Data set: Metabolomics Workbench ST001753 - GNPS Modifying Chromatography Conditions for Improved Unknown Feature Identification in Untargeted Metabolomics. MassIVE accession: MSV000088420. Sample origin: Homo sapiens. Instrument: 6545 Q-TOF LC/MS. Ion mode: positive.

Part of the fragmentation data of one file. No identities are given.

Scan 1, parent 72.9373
strong (>30%): 55.935 72.937
medium (5-30%): 42.033 44.050 44.396 45.035
weak (<5%): 55.968

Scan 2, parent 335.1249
strong (>30%): 335.123
medium (5-30%): 46.064 90.977 135.116 229.807 242.173 290.141 303.132
weak (<5%): 201.101 290.187

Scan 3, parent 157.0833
strong (>30%): 52.948 94.942 96.937
medium (5-30%): 49.945 51.940 53.948 77.037 79.943 83.930 84.947 92.964 99.962 100.937 114.126 115.961 129.070
weak (<5%): 52.978 96.980 97.081 114.156 129.113

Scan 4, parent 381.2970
strong (>30%): 57.072 350.150 381.297
medium (5-30%): 235.089 265.268 265.737 289.773 291.095 321.098 349.119 349.235 363.326
weak (<5%): 235.117 336.803 349.291

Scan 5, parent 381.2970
strong (>30%): 381.297
medium (5-30%): 98.064 109.104 139.019 158.015 171.022 262.097 312.914 313.185
weak (<5%): 195.096 322.926

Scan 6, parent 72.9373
strong (>30%): 44.050 45.034 55.935 72.937
medium (5-30%): 42.034 43.018 44.992 57.935
weak (<5%): 43.031 44.075 56.038

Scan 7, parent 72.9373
strong (>30%): 45.034 55.934 72.937
medium (5-30%): 41.039 45.052 56.051
weak (<5%): 44.049 44.198 45.395 55.965

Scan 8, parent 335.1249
strong (>30%): 335.123
medium (5-30%): 90.975 96.936 100.110 125.056 154.986 187.112 240.877 246.873 260.772 279.060 303.221 305.024
weak (<5%): 260.809 273.791 303.084

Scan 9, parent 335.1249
strong (>30%): 335.123
medium (5-30%): 46.066 153.960 166.870 232.087 246.047 259.126 318.205
weak (<5%): 55.934 64.975 71.086 90.977 97.062 153.999 217.028 275.145 291.073 302.998 306.039

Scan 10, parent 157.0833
strong (>30%): 41.040 52.948 96.936
medium (5-30%): 43.055 46.029 50.953 51.938 55.053 67.934 69.933 83.930 91.052 92.967 94.943 111.960
weak (<5%): 96.983

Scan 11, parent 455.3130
strong (>30%): 455.312
medium (5-30%): 64.975 85.990 291.785 329.160
weak (<5%): 90.973 143.068 165.019 187.039 268.160 273.032 273.791 290.787 294.952 319.788 319.886 330.166 343.976 365.794 386.999 422.814 423.277

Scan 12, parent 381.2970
strong (>30%): 381.295
medium (5-30%): 64.978 73.039 95.031 176.920 202.088 211.149 223.096 223.109 244.993 245.797 245.894 321.133 347.129 350.221 350.879
weak (<5%): 87.980 202.127 228.985 317.024

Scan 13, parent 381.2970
strong (>30%): 64.977 71.087 90.977 121.063 123.064 135.001 146.913 158.961 229.803 300.250 381.298
medium (5-30%): 61.041 185.113 335.217 349.230 363.207
weak (<5%): 146.951 229.869 333.050

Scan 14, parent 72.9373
strong (>30%): 44.050 45.034 55.935 72.937
medium (5-30%): 42.033 43.018 44.013 45.017 45.160 46.066 70.064
weak (<5%): 43.184 44.079 55.962

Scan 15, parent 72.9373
strong (>30%): 55.934 72.937
medium (5-30%): 41.038 45.015 45.033 46.064
weak (<5%): 40.394 43.000 44.049 55.960

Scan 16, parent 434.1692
strong (>30%): 237.078
medium (5-30%): 163.060 238.081
weak (<5%): 85.099 90.974 100.111 122.054 163.198 205.048 220.943 281.043 307.873 309.829 316.196 326.803 341.794 351.005 354.825 358.806 369.807 385.113 416.315

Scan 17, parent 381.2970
strong (>30%): 381.299
medium (5-30%): 61.039 71.085 90.975 209.011 219.135 227.143 252.904 285.167 313.187 323.139 349.232
weak (<5%): 61.072 209.064 250.058 291.118 291.142 323.192 349.201 349.331

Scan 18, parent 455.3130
strong (>30%): 455.314
medium (5-30%): 64.976 74.095 319.795 320.795
weak (<5%): 46.064 118.071 119.088 128.873 173.863 245.889 265.002 274.786 285.147 295.113 315.147 318.264 363.783 365.795 410.785 423.078 435.209

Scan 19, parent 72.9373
strong (>30%): 41.039 44.051 45.053 55.934 72.937
medium (5-30%): 44.013 45.034 57.056
weak (<5%): 44.078 45.080 46.064 56.109 57.118

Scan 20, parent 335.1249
strong (>30%): 335.121
medium (5-30%): 149.023 171.008 259.006 288.171
weak (<5%): 133.101 149.091 151.093 171.041 281.241 304.136

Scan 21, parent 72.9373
strong (>30%): 45.034 55.935 72.937
medium (5-30%): 44.050 70.064
weak (<5%): 41.038 44.013 45.106 45.328 55.965

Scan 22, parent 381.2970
strong (>30%): 381.295
medium (5-30%): 61.041 83.083 101.070 249.922
weak (<5%): 69.068 113.000 164.114 255.309

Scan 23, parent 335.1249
strong (>30%): 335.121
medium (5-30%): 64.975 88.978 90.977 166.876 258.992 303.232
weak (<5%): 89.028 198.976 210.909 227.912 229.890 257.184 266.056

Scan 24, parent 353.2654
strong (>30%): 72.082 73.041 90.975 353.262
medium (5-30%): 74.093 80.949 111.080 123.077 135.004 265.245 274.980 308.268 309.270 333.029
weak (<5%): 73.072 179.182 336.260

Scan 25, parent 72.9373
strong (>30%): 41.039 43.019 44.050 45.034 55.935 72.937
medium (5-30%): 42.034 43.054 44.997 46.065 58.056
weak (<5%): 42.999

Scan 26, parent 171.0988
strong (>30%): 53.947 57.934 61.038 67.934 72.045 96.939 97.935 98.960 99.054
medium (5-30%): 52.948 78.950 93.965 114.997 144.077
weak (<5%): 53.982

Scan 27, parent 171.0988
strong (>30%): 57.070 88.933 154.065
medium (5-30%): 72.936 93.976 96.939 97.936 98.962
weak (<5%): 52.938 88.993

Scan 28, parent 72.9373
strong (>30%): 43.018 45.034 55.934 72.938
medium (5-30%): 41.038 43.000 44.013 44.050

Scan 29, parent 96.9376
strong (>30%): 68.983
medium (5-30%): 55.947 64.978 81.059
weak (<5%): 69.014

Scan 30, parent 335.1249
strong (>30%): 335.123
medium (5-30%): 43.054 88.977 90.974 143.048 149.020 151.093 157.083 163.072 198.979 289.141 291.113 303.233
weak (<5%): 152.861 258.990 289.176 299.160 303.303
